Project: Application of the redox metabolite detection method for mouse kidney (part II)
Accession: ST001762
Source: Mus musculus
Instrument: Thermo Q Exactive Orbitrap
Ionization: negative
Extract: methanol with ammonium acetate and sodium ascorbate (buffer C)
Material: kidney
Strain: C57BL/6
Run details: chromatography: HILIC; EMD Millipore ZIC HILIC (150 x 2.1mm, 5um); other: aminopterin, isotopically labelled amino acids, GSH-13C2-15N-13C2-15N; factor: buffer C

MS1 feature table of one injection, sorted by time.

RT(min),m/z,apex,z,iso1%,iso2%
6.19,394.046,8.8e4,-,-,-
6.19,179.056,8.5e4,-,-,-
6.19,113.036,8.5e4,-,-,-
6.19,149.034,8.1e4,-,-,-
6.21,320.162,1.4e5,-,-,-
6.21,338.062,8.2e4,-,-,-
6.22,432.085,6.6e5,-,-,-
6.22,440.051,4.6e5,-,-,-
6.22,318.047,3.9e5,-,-,-
6.22,369.008,2.8e5,1,18,-
6.22,340.071,2.4e5,-,-,-
6.22,382.063,2.0e5,-,-,-
6.22,118.015,1.9e5,-,-,-
6.22,88.988,1.9e5,-,-,-
6.22,361.089,1.7e5,-,-,-
6.22,495.119,1.4e5,-,-,-
6.22,368.077,1.4e5,-,-,-
6.22,322.060,9.8e4,-,-,-
6.22,274.003,9.6e4,-,-,-
6.22,468.046,9.4e4,-,-,-
6.22,238.128,8.9e4,-,-,-
6.22,98.025,8.7e4,-,-,-
6.22,335.073,8.2e4,-,-,-
6.22,371.067,8.1e4,-,-,-
6.24,379.100,4.9e5,1,18,-
6.24,154.058,4.3e5,-,-,-
6.24,117.019,4.0e5,-,-,-
6.24,191.039,3.4e5,-,-,-
6.24,220.029,3.3e5,-,-,-
6.24,136.040,2.1e5,-,-,-
6.24,72.993,2.0e5,-,-,-
6.24,273.025,1.7e5,-,-,-
6.24,159.078,1.7e5,-,-,-
6.24,129.014,1.7e5,-,-,-
6.24,256.991,1.5e5,-,-,-
6.24,191.011,1.3e5,-,-,-
6.24,146.547,1.0e5,-,-,-
6.24,208.046,9.0e4,-,-,-
6.27,228.993,3.1e5,-,-,-
6.27,412.056,2.8e5,1,19,-
6.27,368.030,2.6e5,1,18,-
6.27,176.002,2.3e5,-,-,-
6.27,129.024,1.9e5,-,-,-
6.27,409.043,1.8e5,-,-,-
6.27,467.086,1.5e5,-,-,-
6.27,134.047,1.5e5,-,-,-
6.27,275.041,1.3e5,-,-,-
6.27,113.991,1.3e5,-,-,-
6.27,225.065,1.2e5,-,-,-
6.27,408.059,1.1e5,-,-,-
6.27,308.078,1.1e5,-,-,-
6.27,197.987,1.1e5,-,-,-
6.27,166.996,9.8e4,-,-,-
6.27,164.072,8.8e4,-,-,-
6.27,287.005,8.7e4,-,-,-
6.29,194.991,5.2e5,-,-,-
6.29,366.051,1.1e5,-,-,-
6.29,228.205,9.7e4,-,-,-
6.29,308.987,9.1e4,-,-,-
6.29,255.366,8.8e4,-,-,-
6.29,284.125,8.6e4,-,-,-
6.32,340.104,4.1e5,1,15,-
6.32,321.047,2.7e5,1,21,-
6.32,289.049,1.6e5,-,-,-
6.32,311.062,9.2e4,-,-,-
6.32,341.037,9.1e4,-,-,-
6.32,273.073,9.0e4,-,-,-
6.32,112.040,8.1e4,-,-,-
6.34,432.587,2.3e5,2,33,-
6.34,384.061,3.4e5,-,-,-
6.34,114.936,2.0e5,-,-,-
6.34,499.088,1.8e5,1,24,-
6.34,130.999,1.3e5,-,-,-
6.34,215.093,1.1e5,-,-,-
6.34,167.035,1.0e5,-,-,-
6.34,116.934,1.0e5,-,-,-
6.34,193.036,9.6e4,-,-,-
6.34,113.061,8.5e4,-,-,-
6.34,133.087,8.5e4,-,-,-
6.37,401.058,5.9e5,1,16,-
6.37,172.025,3.8e5,-,-,-
6.37,116.960,2.9e5,-,-,-
6.37,148.033,2.8e5,-,-,-
6.37,408.060,2.7e5,-,-,-
6.37,353.060,2.7e5,-,-,-
6.37,349.059,1.7e5,-,-,-
6.37,418.184,1.6e5,1,33,-
6.37,137.036,1.6e5,-,-,-
6.37,865.182,1.5e5,-,-,-
6.37,86.033,1.2e5,-,-,-
6.37,265.093,1.1e5,-,-,-
6.37,366.105,1.1e5,-,-,-
6.37,151.001,1.0e5,-,-,-
6.37,183.041,8.4e4,-,-,-
6.37,160.950,8.4e4,-,-,-
6.37,407.064,8.3e4,-,-,-
6.37,74.025,8.1e4,-,-,-
6.37,423.072,8.1e4,-,-,-
6.39,199.016,3.3e5,-,-,-
6.39,338.073,3.2e5,1,18,-
6.39,173.057,2.0e5,-,-,-
6.39,86.000,1.2e5,-,-,-
6.39,373.033,1.0e5,-,-,-
6.39,215.067,1.0e5,-,-,-
6.39,286.130,9.2e4,-,-,-
6.39,206.031,8.2e4,-,-,-
6.39,261.960,8.1e4,-,-,-
6.41,391.155,9.0e4,-,-,-
6.42,143.046,8.1e5,-,-,-
6.42,529.071,2.9e5,1,29,-
6.42,259.965,2.1e5,-,-,-
6.42,282.252,1.7e5,1,24,-
6.42,381.032,1.7e5,-,-,-
6.43,353.037,3.9e5,1,15,-
6.44,161.009,7.9e5,1,6,-
6.44,76.970,6.2e5,-,-,-
6.44,359.027,1.1e5,-,-,-
6.44,309.073,9.5e4,-,-,-
6.44,230.103,9.4e4,-,-,-
6.44,203.068,8.2e4,-,-,-
6.44,130.051,8.1e4,-,-,-
6.46,129.014,1.4e5,-,-,-
6.46,120.038,1.1e5,-,-,-
6.46,376.066,1.0e5,-,-,-
6.46,763.566,9.6e4,-,-,-
6.46,404.194,8.3e4,-,-,-
6.49,154.051,5.3e5,-,-,-
6.49,359.039,1.5e5,1,19,-
6.49,422.187,1.2e5,1,29,-
6.49,131.035,9.8e4,-,-,-
6.51,96.977,3.1e5,-,-,-
6.51,105.936,2.4e5,-,-,-
6.51,93.035,1.7e5,-,-,-
6.51,216.099,1.6e5,-,-,-
6.51,205.160,1.5e5,-,-,-
6.51,110.985,1.0e5,-,-,-
6.51,134.028,9.8e4,-,-,-
6.54,421.183,5.0e5,-,-,-
6.54,207.004,3.2e5,-,-,-
6.54,152.981,2.0e5,-,-,-
6.54,137.941,1.2e5,-,-,-
6.54,253.036,1.1e5,-,-,-
6.54,395.060,7.8e4,-,-,-
6.56,199.098,2.7e5,-,-,-
6.56,191.028,2.6e5,-,-,-
6.56,464.189,1.7e5,-,-,-
6.56,457.157,1.5e5,-,-,-
6.56,392.048,1.4e5,-,-,-
6.56,113.024,9.4e4,-,-,-
6.56,288.996,8.0e4,-,-,-
6.59,155.046,5.0e5,-,-,-
6.59,221.067,3.2e5,-,-,-
6.59,168.082,2.8e5,-,-,-
6.59,242.078,2.5e5,1,13,-
6.59,255.032,1.9e5,-,-,-
6.59,143.035,1.4e5,-,-,-
6.59,99.045,1.2e5,-,-,-
6.59,381.021,1.1e5,-,-,-
6.59,197.987,8.4e4,-,-,-
6.61,417.572,4.3e5,2,32,-
6.61,185.112,2.5e5,-,-,-
6.61,129.014,2.5e5,-,-,-
6.61,399.031,1.6e5,-,-,-
6.61,390.049,1.3e5,-,-,-
6.61,72.970,8.1e4,-,-,-
6.64,390.037,8.1e5,-,-,-
6.64,189.088,4.0e5,-,-,-
6.64,191.011,3.6e5,-,-,-
6.64,164.065,2.4e5,-,-,-
6.64,223.046,1.5e5,-,-,-
6.64,836.156,1.4e5,-,-,-
6.64,249.150,1.3e5,-,-,-
6.64,155.108,1.2e5,-,-,-
6.64,161.046,9.6e4,-,-,-
6.66,258.044,8.1e4,-,-,-
6.66,133.087,8.6e4,-,-,-
6.69,405.029,6.4e5,-,-,-
6.69,316.152,5.5e5,1,13,-
6.69,217.108,4.8e5,1,17,-
6.69,213.002,4.1e5,-,-,-
6.69,96.978,3.1e5,-,-,-
6.69,385.052,2.8e5,1,18,-
6.69,222.098,1.9e5,-,-,-
6.69,158.046,1.7e5,-,-,-
6.69,150.042,1.5e5,-,-,-
6.69,173.026,1.3e5,-,-,-
6.69,107.934,1.3e5,-,-,-
6.69,130.931,9.3e4,-,-,-
6.71,387.019,1.7e5,-,-,-
6.71,217.016,2.1e5,-,-,-
6.71,157.572,1.6e5,-,-,-
6.71,151.018,9.8e4,-,-,-
6.71,108.050,9.6e4,-,-,-
6.71,404.168,9.4e4,-,-,-
6.71,275.002,8.3e4,-,-,-
6.74,261.006,1.5e5,-,-,-
6.74,267.099,1.2e5,-,-,-
6.74,363.075,1.1e5,1,31,-
6.74,203.067,9.5e4,-,-,-
6.74,423.040,9.0e4,-,-,-
6.74,224.083,8.0e4,-,-,-
6.76,293.114,7.4e5,1,18,1
6.76,191.012,3.2e5,-,-,-
6.76,129.024,2.0e5,-,-,-
6.76,180.034,1.7e5,-,-,-
6.76,350.110,1.4e5,-,-,-
6.76,343.029,1.4e5,-,-,-
6.76,380.157,1.4e5,1,18,-
6.76,228.124,1.3e5,-,-,-
6.76,213.077,8.8e4,-,-,-
6.79,261.055,1.7e5,-,-,-
6.79,252.994,1.4e5,-,-,-
6.79,151.032,1.2e5,-,-,-
6.79,406.032,8.9e4,-,-,-
6.81,343.054,4.1e5,-,-,-
6.81,244.066,1.3e5,-,-,-
6.81,372.971,2.4e5,-,-,-
6.81,129.015,1.9e5,-,-,-
6.81,93.045,9.1e4,-,-,-
6.81,281.113,8.1e4,-,-,-
6.84,187.098,4.0e5,1,12,-
6.84,293.997,3.4e5,-,-,-
6.84,152.023,3.3e5,-,-,-
6.84,325.042,2.7e5,1,13,-
6.84,150.042,2.2e5,-,-,-
6.84,215.067,1.7e5,-,-,-
6.84,108.020,1.4e5,-,-,-
6.84,233.030,1.2e5,-,-,-
6.85,250.058,9.4e4,-,-,-
6.86,149.046,5.2e5,-,-,-
6.86,191.029,2.5e5,-,-,-
6.86,91.040,9.1e4,-,-,-
6.86,371.975,8.9e4,-,-,-
6.88,146.082,2.2e5,-,-,-
6.88,153.030,1.6e5,-,-,-
6.88,280.069,1.3e5,-,-,-
6.88,185.082,7.8e4,-,-,-
6.91,299.136,1.5e5,-,-,-
6.91,367.005,1.4e5,-,-,-
6.91,169.087,9.8e4,-,-,-
6.91,153.002,8.7e4,-,-,-
6.93,135.031,2.2e5,-,-,-
6.93,235.170,1.3e5,1,23,-
6.93,129.025,1.1e5,-,-,-
6.93,197.987,9.3e4,-,-,-
6.93,130.999,8.3e4,-,-,-
6.96,305.029,3.8e5,1,8,-
6.96,327.012,3.2e5,-,-,-
6.96,384.061,2.4e5,1,16,-
6.96,425.105,1.8e5,1,27,-
6.96,102.056,1.5e5,-,-,-
6.96,191.011,1.4e5,-,-,-
6.96,348.994,1.0e5,-,-,-
6.96,305.005,9.6e4,-,-,-
6.96,366.051,8.9e4,-,-,-
6.98,171.103,5.1e5,-,-,-
6.98,328.981,2.0e5,-,-,-
6.98,78.959,1.1e5,-,-,-
6.98,387.082,8.6e4,-,-,-
6.98,144.013,7.9e4,-,-,-
7.01,173.057,4.7e5,-,-,-
7.01,174.978,4.2e5,-,-,-
7.01,233.078,3.2e5,1,12,-
7.01,264.018,1.2e5,-,-,-
7.01,214.970,9.0e4,-,-,-
7.01,207.045,8.8e4,-,-,-
7.03,76.970,6.9e5,-,-,-
7.03,393.083,5.7e5,-,-,-
7.03,285.998,4.7e5,1,10,40
7.03,395.079,2.2e5,1,21,11
7.03,122.968,2.1e5,-,-,-
7.03,80.965,1.8e5,-,-,-
7.03,128.072,1.7e5,-,-,-
7.03,204.034,1.6e5,-,-,-
7.03,215.020,1.6e5,-,-,-
7.03,244.046,1.3e5,-,-,-
7.06,121.030,6.4e5,-,-,-
7.06,132.067,1.9e5,-,-,-
7.06,169.081,1.2e5,-,-,-
7.08,175.072,5.2e5,-,-,-
7.08,236.005,2.4e5,1,13,-
7.08,394.087,9.5e4,-,-,-
7.08,228.051,9.0e4,-,-,-
7.08,308.081,8.6e4,-,-,-
7.10,302.161,1.8e5,1,23,-
7.11,145.014,7.4e5,-,-,-
7.11,237.040,2.9e5,1,11,-
7.11,265.056,1.5e5,-,-,-
7.11,242.008,1.4e5,-,-,-
7.13,122.086,2.3e5,-,-,-
7.13,188.939,1.0e5,-,-,-
7.13,185.155,9.2e4,-,-,-
7.13,169.087,9.2e4,-,-,-
7.16,159.030,3.0e5,-,-,-
7.16,96.978,3.0e5,-,-,-
7.16,255.019,1.1e5,-,-,-
7.16,382.174,1.1e5,-,-,-
7.16,159.066,1.0e5,-,-,-
7.18,174.072,2.1e5,-,-,-
7.18,304.067,1.7e5,-,-,-
7.18,177.040,1.7e5,-,-,-
7.18,390.982,9.7e4,-,-,-
7.18,157.051,8.4e4,-,-,-
7.18,198.954,8.0e4,-,-,-
7.21,242.080,6.2e5,-,-,-
7.21,349.151,2.8e5,-,-,-
7.21,182.964,9.0e4,-,-,-
7.23,254.034,2.4e5,-,-,-
7.23,321.047,1.5e5,-,-,-
7.23,215.093,1.4e5,-,-,-
7.23,225.099,1.1e5,-,-,-
7.23,208.993,8.9e4,-,-,-
7.25,497.072,1.6e5,1,14,-
7.25,381.032,1.4e5,-,-,-
7.26,279.233,3.8e5,1,17,-
7.26,305.045,3.5e5,1,9,-
7.26,806.137,3.3e5,1,31,-
7.26,90.971,2.9e5,-,-,-
7.26,87.131,1.8e5,-,-,-
7.26,437.087,1.4e5,1,25,-
7.26,87.129,1.3e5,-,-,-
7.26,227.045,1.1e5,-,-,-
7.26,140.978,9.1e4,-,-,-
7.28,398.058,2.7e5,-,-,-
7.28,259.057,1.5e5,-,-,-
7.28,302.055,1.0e5,-,-,-
7.28,260.089,1.0e5,-,-,-
7.28,787.163,8.3e4,-,-,-
7.28,828.117,8.0e4,-,-,-
7.30,455.098,1.9e5,1,31,-
7.30,106.023,1.6e5,-,-,-
7.30,410.564,9.6e4,-,-,-
7.33,88.004,5.2e5,-,-,-
7.33,313.004,9.1e4,-,-,-
7.33,116.983,8.6e4,-,-,-
7.33,169.087,8.3e4,-,-,-
7.35,179.056,3.3e5,-,-,-
7.35,297.047,2.2e5,-,-,-
7.35,219.032,2.2e5,-,-,-
7.35,305.032,1.6e5,-,-,-
7.35,118.015,1.5e5,-,-,-
7.35,267.066,1.2e5,-,-,-
7.35,406.044,1.0e5,1,29,-
7.35,396.152,9.0e4,-,-,-
7.38,195.571,4.1e5,-,-,-
7.38,414.132,9.4e4,-,-,-
7.40,149.046,3.2e5,-,-,-
7.40,255.032,9.2e4,-,-,-
7.40,284.125,7.9e4,-,-,-
7.43,302.136,7.8e5,1,12,-
7.43,88.040,4.5e5,-,-,-
7.43,96.978,2.8e5,-,-,-
7.43,204.030,2.7e5,-,-,-
7.43,292.544,2.6e5,-,-,-
7.43,330.047,2.0e5,-,-,-
7.43,157.087,1.9e5,-,-,-
7.43,120.070,1.7e5,-,-,-
7.43,432.085,1.2e5,-,-,-
7.43,196.073,9.6e4,-,-,-
7.43,587.100,8.9e4,-,-,-
7.43,226.039,8.2e4,-,-,-
7.43,210.034,8.2e4,-,-,-
7.45,179.002,2.2e5,-,-,-
7.45,223.072,1.0e5,-,-,-
7.48,586.097,4.2e5,-,-,-
7.48,131.046,3.0e5,-,-,-
7.48,351.075,2.0e5,-,-,-
7.48,171.030,1.8e5,-,-,-
7.48,300.040,1.5e5,-,-,-
7.48,366.085,1.4e5,-,-,-
7.48,354.068,1.1e5,1,27,-
7.48,380.048,9.0e4,-,-,-
7.48,217.108,8.3e4,-,-,-
7.50,162.041,5.8e5,-,-,-
7.50,190.094,4.5e5,-,-,-
7.50,218.031,4.4e5,-,-,-
7.50,412.110,1.6e5,-,-,-
7.50,150.564,1.3e5,-,-,-
7.50,346.056,9.3e4,-,-,-
7.50,306.077,8.7e4,-,-,-
7.50,460.077,8.3e4,1,27,-
7.53,88.004,8.0e5,-,-,-
7.53,187.109,5.3e5,-,-,-
7.53,80.917,2.6e5,-,-,-
7.53,127.999,2.5e5,-,-,-
7.53,202.049,2.4e5,-,-,-
7.53,233.030,1.9e5,-,-,-
7.53,185.082,1.6e5,-,-,-
7.53,78.919,1.6e5,-,-,-
7.53,382.063,1.3e5,-,-,-
7.53,270.046,9.7e4,-,-,-
7.53,288.055,8.0e4,-,-,-
7.53,196.029,7.7e4,-,-,-
7.55,111.009,7.4e5,-,-,-
7.55,169.850,2.4e5,-,-,-
7.55,289.104,2.4e5,-,-,-
7.55,167.852,1.8e5,-,-,-
7.55,259.046,1.3e5,-,-,-
7.55,224.763,1.0e5,-,-,-
7.55,273.029,8.7e4,-,-,-
